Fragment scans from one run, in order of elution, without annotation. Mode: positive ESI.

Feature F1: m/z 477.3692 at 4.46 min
59.0622 372
86.0713 63
86.0986 11
88.1093 23
301.1442 16
310.2772 16
376.2840 53
391.2918 30
436.3047 23
436.3207 68
460.2698 35
477.3717 999

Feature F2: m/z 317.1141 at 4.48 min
59.0620 8
86.0962 9
88.1153 13
98.9758 12
102.0936 8
128.9504 44
149.1283 7
154.9307 14
172.9464 9
196.9117 8
216.1207 13
256.9655 176
257.2639 6
258.2509 24
258.9237 6
261.1253 13
275.9347 8
282.2501 34
300.1397 14
300.2769 24
301.2312 7
317.1158 999

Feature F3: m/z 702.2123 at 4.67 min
149.0444 8
207.0320 20
221.0832 8
223.0627 83
266.9987 58
281.0518 104
297.0826 65
315.0927 22
341.0184 164
355.0691 399
371.1013 394
429.0887 298
445.1196 299
463.1310 13
503.1086 13
519.1393 27
651.1429 16
667.1771 105
685.1887 19
702.2114 999

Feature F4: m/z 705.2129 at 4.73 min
223.0629 32
282.0525 31
341.0195 31
342.0187 42
343.0159 47
344.0189 35
355.0711 65
356.0705 100
357.0684 117
358.0689 96
371.1025 61
372.1017 112
373.0994 119
374.1003 108
430.0893 64
431.0876 82
432.0884 106
446.1233 63
447.1185 85
448.1209 124
670.1790 93
705.2113 999

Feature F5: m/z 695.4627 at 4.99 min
579.5305 38
580.5379 999
678.5144 21
695.4648 201

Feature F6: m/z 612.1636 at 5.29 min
207.0313 124
223.0643 239
225.0409 19
266.9988 60
281.0513 745
297.0831 514
299.0648 96
355.0713 761
371.1046 71
373.0787 69
487.0692 28
505.0936 34
577.1771 20
595.1336 197
612.1656 999

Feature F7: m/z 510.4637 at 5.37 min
59.0626 143
88.1121 9
104.1052 24
119.0243 14
167.9963 12
184.0726 66
223.0949 17
241.1064 13
269.2419 9
269.2551 18
450.3130 20
450.3438 12
452.4222 15
469.3305 333
475.3409 10
475.4486 12
492.2445 15
492.3428 46
492.4678 20
493.3990 42
493.4525 15
510.4642 999

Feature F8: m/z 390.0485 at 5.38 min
57.0767 103
111.1001 144
149.0189 999
167.0297 176
256.2709 873
349.0521 764
355.0655 257
355.2703 771
373.1639 527
373.2771 791

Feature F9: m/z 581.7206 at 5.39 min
88.1117 370
89.1169 57
301.1412 13
301.1515 38
302.1469 197
303.1382 138
348.2581 13
476.2060 32
494.2203 48
519.8065 33
521.3716 66
536.4308 50
581.7289 999

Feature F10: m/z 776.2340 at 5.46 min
147.0647 9
207.0316 12
221.0842 9
223.0627 53
266.9977 43
281.0511 142
297.0821 55
341.0176 117
355.0700 320
371.1012 372
389.1116 28
415.0379 24
429.0886 190
445.1205 220
503.1074 145
519.1384 52
725.1659 10
741.1962 170
776.2341 999

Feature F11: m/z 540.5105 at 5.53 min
59.0625 158
60.0638 15
88.1129 38
89.1251 23
149.0903 10
207.0995 12
253.1037 30
256.2708 17
262.1095 15
262.1255 15
327.2050 10
372.9836 26
413.2624 11
482.2683 24
496.3146 18
498.2865 49
505.4069 12
522.4961 12
523.4245 122
523.4942 19
538.7730 6
540.5107 999

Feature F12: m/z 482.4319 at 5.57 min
59.0624 144
88.1145 11
89.1136 8
169.9823 9
169.9950 15
174.1291 12
177.1115 9
195.1000 13
227.1977 21
264.2675 90
307.1781 16
414.2756 23
429.4159 24
441.2986 93
441.3266 10
464.3850 40
464.4617 30
465.3612 22
465.3866 121
465.4090 50
465.4617 44
482.4329 999

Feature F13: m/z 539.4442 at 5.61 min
59.0644 166
88.1133 168
261.1081 127
281.0537 23
282.0449 31
283.0425 23
301.1353 16
413.2796 47
481.2513 20
481.2676 24
495.3068 123
522.3978 63
522.4316 21
522.5123 42
539.4412 999

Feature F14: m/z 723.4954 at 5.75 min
71.0615 51
133.0880 18
291.2299 8
333.2449 9
428.3787 27
445.4142 29
534.5220 31
534.5518 30
540.5141 35
540.5410 24
551.4973 175
601.7446 12
608.5515 9
664.5303 22
706.4768 49
706.5242 10
723.5010 999

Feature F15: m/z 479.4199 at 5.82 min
88.1130 999
89.1163 231

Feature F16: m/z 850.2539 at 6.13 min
207.0320 9
221.0843 14
223.0629 33
266.9986 35
281.0508 89
297.0820 38
341.0180 96
355.0703 378
371.1017 318
389.1123 10
415.0371 16
429.0891 156
445.1205 205
463.1305 11
503.1057 66
519.1405 38
577.1278 31
593.1572 11
799.1869 10
815.2152 190
847.5411 8
850.2534 999

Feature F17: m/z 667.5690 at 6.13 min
59.0618 999

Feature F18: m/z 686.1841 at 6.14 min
149.0217 60
167.0291 14
205.0853 18
207.0350 44
223.0593 116
225.0446 19
266.9978 40
279.1607 61
279.1786 17
281.0360 36
281.0509 141
297.0793 93
297.0956 31
341.0192 65
355.0689 536
371.1020 396
373.0800 61
391.2810 269
429.0879 133
447.0940 21
669.1297 19
686.1885 999

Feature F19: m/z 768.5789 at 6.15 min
88.1111 56
556.4692 31
556.5058 242
556.5380 21
573.4130 112
579.5477 99
680.4946 444
708.4816 47
739.5767 999
739.6318 36
751.5527 20
768.5849 695

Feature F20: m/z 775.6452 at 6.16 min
184.0729 203
717.5917 999
775.6459 175

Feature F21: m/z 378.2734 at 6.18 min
55.0589 16
88.1139 10
100.1126 153
104.1079 11
118.9193 40
136.9256 57
145.1213 13
162.9456 187
184.0712 29
184.0866 29
222.0281 56
240.0237 25
257.9592 34
259.1507 17
264.2695 138
361.3279 41
369.2625 245
378.2736 999

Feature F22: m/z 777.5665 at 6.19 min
184.0725 130
185.0750 33
718.5985 126
719.5967 999
739.5706 47
747.5578 38
777.5652 107

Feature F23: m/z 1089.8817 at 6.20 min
556.5152 30
664.5338 19
680.4883 67
680.5154 33
723.5972 223
739.5729 805
740.5785 73
1089.8792 999

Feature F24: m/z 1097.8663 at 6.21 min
556.5055 52
680.5020 134
739.5735 999
740.5814 65
1097.8652 809

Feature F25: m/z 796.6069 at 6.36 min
198.9747 16
262.0518 20
579.5345 771
796.6049 999

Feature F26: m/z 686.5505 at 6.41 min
149.0233 280
167.0334 84
205.0835 81
261.1455 25
279.1600 360
391.2861 999
408.3092 47
413.2910 75
427.3118 24
441.3226 68
523.4733 309
537.4899 39
686.5588 460

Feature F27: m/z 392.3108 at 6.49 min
71.0865 28
113.1337 26
149.0234 999
150.0263 479
167.0332 129
168.0376 67
262.1470 28
279.1591 42
280.1626 77

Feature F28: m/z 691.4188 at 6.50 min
301.1421 297
413.2680 999
691.4215 335

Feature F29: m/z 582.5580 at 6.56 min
59.0625 102
189.0857 13
191.1044 27
253.1108 35
255.2379 12
271.1227 11
301.1376 28
302.1435 50
303.1473 32
304.1484 13
473.3638 13
481.3940 13
491.3762 74
506.4918 28
523.4010 61
547.4335 49
547.4648 22
547.5130 12
565.4464 77
565.5269 24
580.7023 17
582.5547 999

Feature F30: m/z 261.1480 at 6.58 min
98.9752 999
99.9776 129
140.0007 230
141.0105 192
148.0835 39
152.1072 40
158.9879 204
159.0020 122
159.0371 367
160.0062 621
160.0348 423
201.0580 413
201.0845 46
202.1136 92
226.1892 195
244.1828 337
261.1495 811

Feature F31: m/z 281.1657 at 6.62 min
121.0297 32
122.0321 36
123.0312 25
149.0231 532
150.0261 821
151.0282 999
205.0864 42
206.0898 77
207.0919 188
281.1660 285

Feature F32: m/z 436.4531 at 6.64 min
57.0746 6
88.1132 8
127.1497 16
149.0210 147
158.1605 12
167.0368 22
200.1980 8
217.0561 8
261.0417 24
261.1495 18
279.1472 8
279.1618 15
293.1721 12
354.3701 216
377.1115 20
377.1261 79
391.2901 185
395.0892 12
419.2171 11
419.2850 8
419.3169 41
436.4517 999

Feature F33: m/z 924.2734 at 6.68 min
221.0828 13
223.0632 24
266.9994 27
281.0505 68
297.0822 23
341.0175 87
355.0702 263
371.1020 303
415.0359 12
429.0887 249
445.1209 190
463.1322 7
503.1055 42
519.1389 44
577.1228 11
593.1550 8
651.1461 17
667.1831 8
873.2050 10
889.2346 191
921.3205 9
924.2717 999

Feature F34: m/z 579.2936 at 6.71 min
301.1414 999
579.2943 205

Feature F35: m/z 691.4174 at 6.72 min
301.1419 277
413.2663 999
691.4180 337

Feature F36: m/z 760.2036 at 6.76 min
184.0763 19
207.0300 9
207.0426 8
223.0614 32
223.0785 12
266.9991 39
281.0513 81
297.0896 34
341.0184 31
355.0700 225
371.1014 274
373.0740 6
429.0887 73
445.1300 39
447.0899 9
447.1035 19
700.4947 8
760.2021 999

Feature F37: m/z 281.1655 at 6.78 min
121.0290 36
122.0322 28
123.0341 27
149.0223 599
150.0257 839
151.0279 999
205.0878 48
206.0892 72
207.0921 221
281.1658 286

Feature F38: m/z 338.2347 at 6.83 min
59.0620 999
60.0640 189
60.0823 188
88.1098 22
149.0236 55
170.1534 24
256.2643 49
280.0998 71
321.2020 37
321.2556 34
321.3151 76

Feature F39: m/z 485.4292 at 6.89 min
59.0625 999
88.0837 134
228.2316 289
229.2401 173
247.2410 77
255.2398 52
256.2313 104
256.2653 209
257.2506 105
257.2732 105
283.2636 432
284.2624 309
284.2770 344
301.1530 141
311.3039 58
327.2847 59
365.1347 62
383.1322 231
384.3296 128
427.2450 101
468.4604 282
483.8487 108

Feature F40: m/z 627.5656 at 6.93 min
59.0634 86
277.2289 13
278.2264 10
295.2258 24
296.2317 17
301.1299 31
309.2391 24
310.2458 40
327.2453 18
327.2645 11
328.2534 11
365.1039 7
413.2964 8
515.2142 102
571.2803 47
591.3851 10
609.4898 19
610.4924 70
627.5695 999

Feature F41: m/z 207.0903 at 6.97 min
59.0519 35
65.0388 74
105.0281 23
105.0375 47
121.0288 75
121.9751 264
123.0347 51
124.9434 76
132.0690 26
148.0839 83
148.1139 56
149.0188 139
149.1102 111
150.0267 168
151.0362 210
165.1047 293
165.9655 999
189.1189 63
189.1664 31
190.1032 31

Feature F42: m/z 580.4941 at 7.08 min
139.0360 112
181.0496 419
209.1154 80
237.1168 154
253.2510 23
264.2732 102
275.1624 83
293.1760 169
301.1416 881
302.1435 999
310.1701 25
451.3425 576
507.3901 60
507.4141 87
507.4415 33
517.4563 55
517.4820 66
545.4641 79
562.5005 23
562.5239 23
563.4514 174
563.4750 536

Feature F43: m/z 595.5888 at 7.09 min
59.0623 59
163.1486 13
264.2693 77
282.2785 12
313.2810 31
317.1026 9
317.1328 31
517.5157 6
535.5201 11
537.5264 26
577.5052 44
577.5316 112
578.5225 52
578.5498 55
595.5903 999

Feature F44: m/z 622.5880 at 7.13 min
71.0606 247
327.0940 11
534.5048 57
622.5922 999

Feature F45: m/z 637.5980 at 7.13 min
86.0717 342
86.0939 22
86.1000 11
264.2640 13
536.5255 203
536.5641 18
637.6018 999

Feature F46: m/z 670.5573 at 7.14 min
118.0436 37
118.1227 89
119.0266 999
119.0848 22
264.2634 89
265.2767 78
282.2773 57
397.2919 27
453.3716 65
495.4222 46
495.4395 106
523.4646 63
523.4937 31
534.5236 63
534.5423 47
535.5165 47
535.5353 302
535.5515 47
553.5285 201
574.5219 131
610.4891 51
670.5532 861

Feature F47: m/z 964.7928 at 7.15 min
413.2659 194
574.5169 999
964.7961 624

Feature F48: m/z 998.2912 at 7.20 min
221.0844 9
223.0639 12
266.9992 13
281.0516 50
297.0828 13
341.0181 49
355.0707 157
371.1021 197
415.0359 9
429.0886 142
445.1203 135
503.1082 76
519.1401 28
593.1588 6
725.1649 8
741.1956 7
947.2216 9
963.2543 130
995.1090 6
998.2918 999

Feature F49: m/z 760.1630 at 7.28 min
179.9793 143
184.0722 173
355.0600 120
431.1114 88
445.2016 539
492.3428 472
579.5323 999
603.9019 157
715.4661 57
717.4740 228
758.5040 117

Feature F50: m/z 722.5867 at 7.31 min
579.5355 113
580.5394 155
581.5422 999

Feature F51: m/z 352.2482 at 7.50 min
74.0979 999
86.0977 20
149.0206 21
279.1029 117
335.2309 48
352.2490 474

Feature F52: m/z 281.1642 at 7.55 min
121.0299 48
122.0328 34
149.0224 552
150.0266 976
151.0285 999
205.0863 62
206.0888 79
207.0935 269
281.1641 279

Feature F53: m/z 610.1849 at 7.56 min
221.0733 26
221.0926 73
267.0027 75
281.0515 100
281.0639 19
339.2818 95
355.0730 531
415.0301 117
497.2756 13
554.3364 81
575.4871 28
575.5165 62
577.1305 55
610.1868 999

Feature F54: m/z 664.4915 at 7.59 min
383.1421 45
384.1456 51
439.2043 114
440.2086 165
495.2668 266
496.2706 545
551.3295 216
552.3327 707
607.3933 149
608.3954 999
662.3425 21

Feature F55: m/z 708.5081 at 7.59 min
495.2673 88
551.3312 125
607.3939 185
663.4502 503
708.5134 999

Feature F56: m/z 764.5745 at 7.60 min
102.1281 163
184.0731 21
185.0784 5
495.2714 8
551.3266 14
579.5363 233
607.3937 26
663.4515 96
762.1446 7
764.5750 999

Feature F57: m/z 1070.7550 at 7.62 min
551.3273 29
607.3923 74
663.4551 999
680.4810 335
1070.7559 103

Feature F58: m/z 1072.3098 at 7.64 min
221.0853 7
223.0640 6
266.9992 9
281.0517 32
297.0844 8
341.0192 31
355.0710 119
371.1026 123
415.0381 6
429.0895 79
445.1190 94
503.1095 39
519.1399 18
577.1306 12
664.4590 7
665.4611 5
1021.2454 7
1037.2759 105
1072.3112 999

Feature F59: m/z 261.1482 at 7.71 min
98.9766 999
99.9809 269
140.0072 212
141.0018 319
158.9951 254
159.0275 339
226.1124 67

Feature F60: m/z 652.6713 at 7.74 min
88.1136 139
262.1131 12
301.1429 14
310.3134 5
311.2863 13
346.3143 8
530.8143 14
565.5735 170
591.4579 15
635.4470 11
652.6741 999

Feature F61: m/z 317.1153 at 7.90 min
59.0618 13
88.1150 40
128.9485 10
132.0609 8
206.1004 6
210.9859 13
244.1953 7
254.9802 7
256.9367 19
256.9670 154
257.1167 14
257.2480 18
258.2529 18
264.2458 29
282.1860 13
282.2444 42
300.2006 8
300.2514 12
317.1142 999

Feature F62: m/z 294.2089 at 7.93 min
57.0718 91
137.0603 24
157.0536 75
161.0942 999
203.1054 497
221.1189 377
221.1336 60
235.1662 215
238.1549 93
277.1226 100
277.1790 771
277.2283 100
294.2108 568

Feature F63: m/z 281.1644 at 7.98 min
121.0268 36
122.0313 34
123.0347 22
149.0229 520
150.0257 820
151.0282 999
205.0868 40
206.0890 87
207.0911 201
281.1654 295

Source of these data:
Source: Homo sapiens
Sample: run type: standard; method: reversed-phase LC-MS positive mode QTOF; material: lipid standards
Study: Metabolomics Workbench ST000743 - GNPS - Metabolomics of bariatric weight loss
